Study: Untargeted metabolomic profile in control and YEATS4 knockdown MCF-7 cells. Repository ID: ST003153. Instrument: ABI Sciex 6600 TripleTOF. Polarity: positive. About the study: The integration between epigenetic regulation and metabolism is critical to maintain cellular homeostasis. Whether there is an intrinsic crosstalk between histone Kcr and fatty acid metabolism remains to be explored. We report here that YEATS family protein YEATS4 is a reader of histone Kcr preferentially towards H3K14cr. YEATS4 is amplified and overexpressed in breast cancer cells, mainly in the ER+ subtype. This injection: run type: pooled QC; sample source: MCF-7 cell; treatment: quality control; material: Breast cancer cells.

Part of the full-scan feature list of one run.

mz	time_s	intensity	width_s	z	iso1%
654.776	364	9.0e3	3	1	49
526.223	364	7.4e3	4	2	60
791.330	364	5.9e3	2	-	-
336.098	364	5.6e3	10	1	35
240.109	364	5.4e3	5	-	-
922.893	364	5.0e3	2	2	95
540.223	364	4.6e3	6	-	-
1030.463	364	4.0e3	2	-	-
340.115	364	3.2e3	4	-	-
942.400	364	3.1e3	4	1	38
930.877	364	2.9e3	2	-	-
269.104	364	2.9e3	4	-	-
606.251	364	2.5e3	6	-	-
100.938	364	2.4e3	39	-	-
355.088	364	2.0e3	4	-	-
747.295	364	2.0e3	3	-	-
699.261	364	2.0e3	4	-	-
283.121	365	1.1e4	6	-	-
802.318	365	9.1e3	5	1	37
442.145	365	6.0e3	4	1	20
1059.427	365	4.0e3	3	1	62
642.194	365	2.8e3	5	-	-
323.123	365	2.7e3	3	-	-
256.105	365	2.0e3	3	-	-
277.597	365	2.0e3	4	-	-
949.387	365	2.0e3	3	-	-
978.368	365	2.0e3	3	-	-
593.212	365	1.6e3	4	-	-
751.287	365	1.6e3	5	-	-
336.103	365	8.0e3	6	-	-
322.120	365	5.7e3	6	-	-
898.305	365	4.6e3	4	-	-
780.329	365	4.5e3	6	-	-
344.091	365	4.4e3	6	-	-
266.107	365	3.9e3	3	-	-
620.216	365	2.3e3	4	-	-
343.093	365	2.0e3	6	-	-
642.203	365	2.0e3	6	-	-
678.261	365	2.0e3	5	-	-
409.157	365	1.6e3	6	-	-
